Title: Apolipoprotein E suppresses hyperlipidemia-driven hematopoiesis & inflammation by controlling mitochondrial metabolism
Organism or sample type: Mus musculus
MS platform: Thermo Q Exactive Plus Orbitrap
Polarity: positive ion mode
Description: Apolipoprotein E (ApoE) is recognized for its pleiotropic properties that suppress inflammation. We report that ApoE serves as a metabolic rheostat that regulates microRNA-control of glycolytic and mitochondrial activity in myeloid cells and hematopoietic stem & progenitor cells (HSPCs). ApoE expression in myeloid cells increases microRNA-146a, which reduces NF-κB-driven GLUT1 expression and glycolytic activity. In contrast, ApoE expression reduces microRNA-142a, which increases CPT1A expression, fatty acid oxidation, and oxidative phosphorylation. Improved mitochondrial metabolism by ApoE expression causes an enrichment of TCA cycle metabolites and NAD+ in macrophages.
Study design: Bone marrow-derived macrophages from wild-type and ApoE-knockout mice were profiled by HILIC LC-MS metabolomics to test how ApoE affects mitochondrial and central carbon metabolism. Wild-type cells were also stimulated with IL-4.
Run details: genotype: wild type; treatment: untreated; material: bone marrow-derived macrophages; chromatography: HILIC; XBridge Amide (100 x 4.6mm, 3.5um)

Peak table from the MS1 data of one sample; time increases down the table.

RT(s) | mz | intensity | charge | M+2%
515 | 165.9665 | 3.0e5 | - | -
515 | 98.0002 | 2.8e5 | - | -
515 | 234.8978 | 1.9e5 | - | -
515 | 79.9978 | 1.4e5 | - | -
517 | 136.9346 | 1.9e6 | - | -
517 | 691.8164 | 1.3e6 | - | -
517 | 191.9822 | 1.1e6 | - | -
517 | 595.8389 | 8.9e5 | - | -
517 | 693.8150 | 7.6e5 | - | -
517 | 571.7934 | 5.9e5 | - | -
517 | 356.9677 | 5.7e5 | - | -
517 | 136.8818 | 5.4e5 | - | -
517 | 112.8989 | 4.9e5 | - | -
517 | 669.7709 | 4.7e5 | - | -
517 | 667.7728 | 4.4e5 | - | -
517 | 234.9009 | 3.6e5 | - | -
517 | 136.9486 | 3.2e5 | - | -
517 | 138.9325 | 3.1e5 | - | -
517 | 282.9796 | 3.0e5 | - | -
517 | 767.7460 | 2.8e5 | - | -
517 | 765.7476 | 2.6e5 | - | -
517 | 447.7750 | 2.5e5 | - | -
517 | 289.9590 | 2.5e5 | - | -
517 | 79.9641 | 2.1e5 | - | -
517 | 430.9008 | 1.9e5 | - | -
517 | 112.8529 | 1.8e5 | - | -
517 | 303.9381 | 1.8e5 | - | -
517 | 83.2221 | 1.4e5 | - | -
517 | 118.8889 | 1.3e5 | - | -
519 | 80.9930 | 1.7e6 | - | -
519 | 136.9445 | 1.4e6 | - | -
519 | 375.8400 | 1.4e6 | - | -
519 | 471.8198 | 1.2e6 | - | -
519 | 560.8572 | 9.4e5 | - | -
519 | 473.8170 | 8.6e5 | - | -
519 | 569.7961 | 8.4e5 | - | -
519 | 234.9268 | 6.0e5 | - | -
519 | 658.8342 | 5.8e5 | - | -
519 | 438.8360 | 5.8e5 | - | -
519 | 201.9237 | 5.0e5 | - | -
519 | 789.7925 | 4.7e5 | - | -
519 | 136.9209 | 4.6e5 | - | -
519 | 303.9058 | 4.5e5 | - | -
519 | 756.8084 | 4.3e5 | - | -
519 | 351.7956 | 4.2e5 | - | -
519 | 279.8612 | 4.1e5 | - | -
519 | 201.9415 | 3.8e5 | - | -
519 | 329.9209 | 3.6e5 | - | -
519 | 791.7894 | 3.6e5 | - | -
519 | 562.8549 | 3.5e5 | - | -
519 | 202.9325 | 3.5e5 | - | -
519 | 377.8377 | 3.5e5 | - | -
519 | 243.1009 | 3.4e5 | - | -
519 | 205.9276 | 3.4e5 | - | -
519 | 266.9253 | 3.3e5 | - | -
519 | 114.8965 | 3.1e5 | - | -
519 | 454.9456 | 3.1e5 | - | -
519 | 499.8598 | 2.8e5 | - | -
519 | 401.8822 | 2.7e5 | - | -
519 | 660.8307 | 2.7e5 | - | -
519 | 758.8073 | 2.6e5 | - | -
519 | 475.8151 | 2.5e5 | - | -
519 | 449.7726 | 2.2e5 | - | -
519 | 634.7891 | 2.2e5 | - | -
519 | 193.9805 | 1.8e5 | - | -
520 | 462.8807 | 1.6e6 | - | -
520 | 366.9010 | 1.2e6 | - | -
520 | 294.1545 | 7.9e5 | - | -
520 | 79.9921 | 6.5e5 | - | -
520 | 527.8744 | 5.4e5 | - | -
520 | 165.9301 | 5.3e5 | - | -
520 | 205.9614 | 5.1e5 | - | -
520 | 349.7983 | 4.7e5 | - | -
520 | 440.8337 | 4.0e5 | - | -
520 | 328.9458 | 3.9e5 | - | -
520 | 536.8131 | 3.7e5 | - | -
520 | 136.9502 | 2.7e5 | - | -
520 | 538.8107 | 2.4e5 | - | -
520 | 723.8257 | 1.5e5 | - | -
522 | 251.0364 | 1.8e6 | - | -
522 | 479.8906 | 9.3e5 | - | -
522 | 357.8689 | 6.8e5 | - | -
522 | 127.0213 | 6.5e5 | - | -
522 | 414.0066 | 5.7e5 | - | -
522 | 127.0188 | 3.3e5 | - | -
522 | 108.0113 | 3.1e5 | - | -
522 | 279.1103 | 3.0e5 | - | -
522 | 145.0440 | 2.8e5 | - | -
522 | 296.8707 | 2.8e5 | - | -
524 | 348.9296 | 1.7e6 | - | -
524 | 161.9927 | 1.4e6 | - | -
524 | 178.0239 | 1.4e6 | - | -
524 | 126.0169 | 6.0e5 | - | -
525 | 391.9502 | 1.8e6 | - | -
525 | 189.0302 | 1.6e6 | - | -
525 | 398.9848 | 1.5e6 | - | -
525 | 480.9877 | 1.1e6 | - | -
525 | 120.9871 | 8.5e5 | - | -
525 | 149.9996 | 6.4e5 | - | -
525 | 326.0559 | 6.3e5 | - | -
525 | 133.9824 | 4.4e5 | - | -
525 | 344.9840 | 3.6e5 | - | -
525 | 213.0080 | 3.2e5 | - | -
527 | 217.0057 | 1.8e6 | - | -
527 | 302.9123 | 1.6e6 | - | -
527 | 384.9153 | 1.2e6 | - | -
527 | 381.0117 | 1.1e6 | - | -
527 | 64.0183 | 1.1e6 | - | -
527 | 466.9179 | 9.1e5 | - | -
527 | 719.9607 | 7.7e5 | - | -
527 | 176.0657 | 7.7e5 | - | -
527 | 463.0149 | 7.2e5 | - | -
527 | 244.0528 | 6.9e5 | - | -
527 | 418.9886 | 5.5e5 | - | -
527 | 630.9229 | 5.3e5 | - | -
527 | 205.9744 | 4.7e5 | - | -
527 | 801.9623 | 4.6e5 | - | -
527 | 104.9842 | 2.8e5 | - | -
527 | 107.9667 | 1.9e5 | - | -
527 | 403.0131 | 1.8e5 | - | -
529 | 104.9883 | 1.8e6 | - | -
529 | 104.9874 | 1.0e6 | - | -
529 | 336.9854 | 7.9e5 | - | -
529 | 172.9796 | 6.5e5 | - | -
529 | 468.9156 | 4.9e5 | - | -
529 | 90.9766 | 4.3e5 | - | -
529 | 258.0692 | 4.0e5 | - | -
529 | 550.9183 | 4.0e5 | - | -
529 | 340.0719 | 2.7e5 | - | -
530 | 793.5112 | 1.3e6 | - | -
530 | 834.5138 | 1.1e6 | - | -
530 | 875.5128 | 1.0e6 | - | -
530 | 629.5055 | 1.0e6 | - | -
530 | 186.9806 | 7.5e5 | - | -
530 | 78.0314 | 6.2e5 | - | -
530 | 713.5219 | 5.8e5 | - | -
530 | 500.9914 | 5.4e5 | - | -
530 | 835.0120 | 4.9e5 | - | -
530 | 582.9943 | 4.0e5 | - | -
530 | 876.0138 | 4.0e5 | - | -
530 | 671.0097 | 4.0e5 | - | -
530 | 699.4846 | 3.1e5 | - | -
530 | 231.9721 | 3.0e5 | - | -
530 | 105.0487 | 2.2e5 | - | -
532 | 502.0258 | 1.8e6 | 1 | -
532 | 670.5075 | 1.2e6 | - | -
532 | 666.0309 | 1.0e6 | - | -
532 | 67.2484 | 7.0e5 | - | -
532 | 588.5056 | 5.4e5 | - | -
532 | 712.0087 | 4.3e5 | - | -
532 | 795.5216 | 4.1e5 | - | -
532 | 664.9973 | 3.3e5 | - | -
532 | 836.5241 | 2.7e5 | - | -
533 | 584.0280 | 1.4e6 | - | -
533 | 215.0401 | 1.2e6 | - | -
533 | 748.0329 | 8.9e5 | - | -
533 | 64.0344 | 6.5e5 | - | -
533 | 187.0885 | 5.6e5 | - | -
533 | 105.0040 | 5.4e5 | - | -
533 | 64.0096 | 4.5e5 | - | -
533 | 791.4907 | 4.2e5 | - | -
533 | 822.4885 | 3.6e5 | - | -
533 | 585.9854 | 2.8e5 | - | -
533 | 488.0464 | 1.8e5 | - | -
535 | 752.5088 | 1.4e6 | 2 | -
535 | 711.5088 | 1.2e6 | - | -
535 | 105.0385 | 9.1e5 | - | -
535 | 122.0811 | 8.8e5 | - | -
535 | 749.9907 | 6.9e5 | - | -
535 | 794.0128 | 6.5e5 | - | -
535 | 830.0358 | 6.5e5 | - | -
535 | 160.0343 | 5.8e5 | - | -
535 | 712.9253 | 2.9e5 | - | -
537 | 104.9885 | 1.8e6 | - | -
537 | 64.0135 | 1.4e6 | - | -
537 | 146.0129 | 4.7e5 | - | -
537 | 411.9602 | 3.9e5 | - | -
537 | 832.4959 | 3.3e5 | - | -
537 | 876.5113 | 2.8e5 | - | -
538 | 205.0683 | 1.2e6 | - | -
538 | 790.4933 | 7.1e5 | 2 | -
538 | 206.0398 | 4.3e5 | - | -
538 | 432.9561 | 2.3e5 | - | -
538 | 310.0253 | 2.1e5 | - | -
540 | 789.9908 | 1.7e6 | 1 | -
540 | 106.9963 | 1.1e6 | - | -
540 | 667.9892 | 8.0e5 | - | -
540 | 626.9867 | 6.5e5 | - | -
540 | 762.5181 | 5.9e5 | - | -
540 | 268.9703 | 4.5e5 | - | -
540 | 548.9223 | 2.9e5 | - | -
540 | 657.9687 | 2.8e5 | - | -
540 | 739.9709 | 2.6e5 | - | -
540 | 84.6676 | 2.2e5 | - | -
540 | 64.0058 | 1.3e5 | - | -
542 | 871.9935 | 1.1e6 | 1 | -
542 | 78.0314 | 7.1e5 | - | -
542 | 354.0085 | 4.8e5 | - | -
542 | 721.5174 | 4.8e5 | - | -
542 | 268.9663 | 3.8e5 | - | -
